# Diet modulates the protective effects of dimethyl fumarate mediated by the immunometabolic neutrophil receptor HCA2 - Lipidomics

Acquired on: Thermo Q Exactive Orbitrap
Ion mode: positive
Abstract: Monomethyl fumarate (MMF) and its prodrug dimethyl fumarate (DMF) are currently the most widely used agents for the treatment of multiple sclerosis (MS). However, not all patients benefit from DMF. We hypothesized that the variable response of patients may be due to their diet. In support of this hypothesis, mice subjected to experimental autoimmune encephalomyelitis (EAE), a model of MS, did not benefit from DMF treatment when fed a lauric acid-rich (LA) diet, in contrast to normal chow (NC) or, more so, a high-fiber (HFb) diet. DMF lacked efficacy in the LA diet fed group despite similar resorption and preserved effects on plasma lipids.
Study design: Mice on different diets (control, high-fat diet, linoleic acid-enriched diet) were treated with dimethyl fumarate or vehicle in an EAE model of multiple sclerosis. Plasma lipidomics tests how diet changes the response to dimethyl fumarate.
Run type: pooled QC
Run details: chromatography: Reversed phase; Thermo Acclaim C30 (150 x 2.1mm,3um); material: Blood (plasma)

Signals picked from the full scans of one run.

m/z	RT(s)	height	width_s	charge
591.572	840	3.5e5	18	1
667.529	841	3.8e6	13	1
780.593	841	2.3e6	13	1
693.545	841	1.3e6	13	1
805.681	841	1.0e6	18	1
829.681	841	8.3e5	15	1
830.607	841	7.8e5	13	1
662.574	841	7.4e5	13	1
802.578	841	5.6e5	13	1
824.558	841	4.3e5	13	1
798.601	841	3.7e5	23	1
627.536	841	3.4e5	13	1
688.589	841	3.1e5	13	1
683.502	841	2.7e5	13	1
533.457	841	2.4e5	9	-
892.545	841	2.2e5	17	1
1519.964	841	2.2e5	11	1
825.657	844	3.0e6	22	1
874.670	844	1.7e6	20	1
896.652	844	3.3e5	23	1
773.655	847	7.3e6	21	1
656.620	847	7.3e5	13	1
754.577	847	5.4e5	13	1
768.592	847	5.2e5	16	1
818.674	847	4.6e5	9	1
786.638	847	2.9e5	19	1
638.609	847	2.3e5	13	1
795.637	849	1.8e6	23	1
506.530	849	5.6e5	13	1
799.641	851	5.9e5	14	-
809.679	851	2.4e5	19	1
1028.578	851	2.2e5	19	1
840.648	853	1.0e7	19	1
804.591	853	5.2e6	15	1
824.615	853	3.8e6	16	1
864.649	853	1.9e6	18	1
862.631	853	1.6e6	16	1
826.571	853	1.1e6	26	1
892.602	853	1.1e6	18	1
848.557	853	8.6e5	14	1
930.618	853	4.4e5	15	1
916.543	853	4.1e5	12	1
984.531	853	3.3e5	14	1
886.631	853	3.2e5	16	1
960.590	853	2.8e5	22	1
1171.783	853	2.3e5	12	1
848.652	855	9.4e6	20	1
866.663	855	6.1e6	20	1
870.635	855	1.6e6	14	1
888.646	855	9.9e5	12	-
825.686	855	7.8e5	18	1
862.592	855	6.1e5	16	1
884.574	855	4.8e5	18	1
705.563	855	3.9e5	18	1
878.661	855	2.7e5	24	1
938.622	855	2.4e5	18	1
956.633	855	2.4e5	20	-
847.669	855	2.3e5	7	-
890.654	855	2.2e5	14	-
818.645	858	1.9e6	18	1
840.613	858	5.7e5	13	1
968.711	858	4.1e5	13	1
832.699	858	2.7e5	20	-
778.656	860	5.1e5	13	1
857.638	860	5.0e5	16	1
874.264	860	3.9e5	10	1
796.670	860	3.8e5	13	1
1203.807	860	3.2e5	11	1
616.602	860	2.5e5	10	1
828.692	862	1.6e6	14	1
666.639	862	1.6e6	14	1
936.704	862	8.5e5	14	1
1181.826	862	3.8e5	14	1
648.628	862	3.3e5	14	1
822.636	863	5.9e6	18	1
641.587	863	2.4e6	22	1
832.620	863	6.5e5	13	1
844.618	863	6.5e5	20	1
900.683	863	5.9e5	18	1
690.507	863	3.3e5	49	1
962.544	863	2.5e5	13	-
712.488	863	2.4e5	71	1
531.477	866	8.6e6	13	1
569.432	866	8.5e6	13	1
782.605	866	6.8e6	13	1
1083.928	866	6.0e6	13	1
535.472	866	8.3e5	13	1
492.441	866	7.5e5	13	1
479.409	866	6.2e5	13	1
685.550	866	5.7e5	76	1
1099.902	866	5.3e5	13	1
664.456	866	4.8e5	40	1
576.535	866	4.1e5	13	1
744.591	866	3.4e5	13	-
401.341	866	3.4e5	13	-
894.557	866	3.3e5	13	1
704.558	866	3.2e5	13	-
748.621	869	5.3e6	27	1
591.495	869	2.6e6	12	1
756.590	869	1.2e6	15	1
792.631	869	1.2e6	18	1
889.638	869	9.8e5	21	1
770.648	869	5.6e5	18	1
752.639	869	5.4e5	19	-
1121.964	869	4.5e5	12	1
957.625	869	3.4e5	18	1
615.568	869	3.0e5	13	-
778.573	869	2.2e5	12	-
1025.614	869	2.1e5	16	1
986.720	873	8.2e6	12	1
577.518	873	5.7e6	15	1
612.556	873	3.5e6	15	1
821.650	873	3.5e6	24	-
730.574	873	2.7e6	15	1
1147.982	873	1.5e6	12	1
640.623	873	1.3e6	12	1
1008.702	873	9.0e5	15	1
1030.684	873	5.1e5	12	1
627.534	873	4.6e5	19	-
774.540	873	4.2e5	15	-
313.273	873	4.1e5	12	-
589.555	873	2.5e5	12	-
806.605	875	1.0e7	16	1
667.526	875	2.8e6	12	1
828.586	875	2.0e6	16	1
617.585	875	9.0e5	16	1
662.571	875	8.4e5	12	1
752.557	875	6.7e5	15	1
918.556	875	4.5e5	12	-
994.714	875	4.2e5	12	1
838.591	875	3.7e5	15	1
771.606	875	2.4e5	21	-
411.346	878	1.0e7	14	1
850.666	878	1.0e7	22	1
603.534	878	9.8e6	12	1
649.479	878	9.0e6	12	1
439.377	878	8.7e6	14	1
638.570	878	7.2e6	12	1
1228.028	878	6.0e6	12	-
1239.063	878	2.9e6	12	1
1164.979	878	2.0e6	12	-
339.288	878	1.6e6	16	1
665.586	878	1.3e6	16	1
854.660	881	6.4e5	22	1
864.606	881	2.2e5	18	1
780.589	885	1.2e7	16	1
1456.200	885	4.3e6	10	1
796.618	885	2.1e6	22	1
872.649	885	1.7e6	18	1
802.573	885	1.5e6	12	-
916.678	885	7.5e5	12	-
770.603	885	7.4e5	37	-
1107.616	885	6.5e5	28	-
914.617	885	5.2e5	16	-
973.648	885	4.8e5	22	-
820.618	885	4.2e5	16	-
1242.003	887	1.0e7	13	2
813.604	887	6.7e6	16	1
846.632	887	6.6e6	16	1
1648.843	887	5.9e6	10	1
1446.181	887	5.2e6	13	-
1716.328	887	4.9e6	13	1
1275.997	887	4.4e6	13	2
851.637	887	3.9e6	20	1
828.643	887	3.1e6	19	1
836.165	887	2.9e6	16	-
798.637	887	2.8e6	16	-
1310.492	887	2.7e6	13	2
1637.331	887	2.6e6	10	1
1593.264	887	2.5e6	13	1
1231.517	887	2.0e6	10	-
1659.309	887	1.7e6	13	1
1682.335	887	1.5e6	10	2
1232.014	887	1.3e6	13	-
1615.244	887	1.3e6	16	-
893.622	887	1.1e6	22	-
777.593	887	1.0e6	13	-
920.643	887	1.0e6	22	1
870.161	887	9.5e5	13	-
1271.488	887	9.3e5	16	1
1678.321	887	8.4e5	10	-
1272.988	887	7.0e5	13	2
1619.280	887	6.6e5	22	1
1654.321	887	6.5e5	19	-
1284.497	887	6.2e5	13	2
895.623	887	6.0e5	32	-
862.627	887	6.0e5	20	-
718.609	887	5.7e5	16	-
1609.296	887	5.4e5	25	-
1784.313	887	4.2e5	13	-
876.682	891	6.0e6	20	1
962.719	891	5.6e6	13	1
1776.398	891	2.5e6	13	-
1589.112	891	1.9e6	13	-
744.626	891	1.8e6	26	1
795.674	891	1.7e6	13	1
1577.622	891	1.5e6	13	2
467.408	891	1.3e6	10	-
1244.504	891	1.3e6	13	-
1466.905	891	9.9e5	13	-
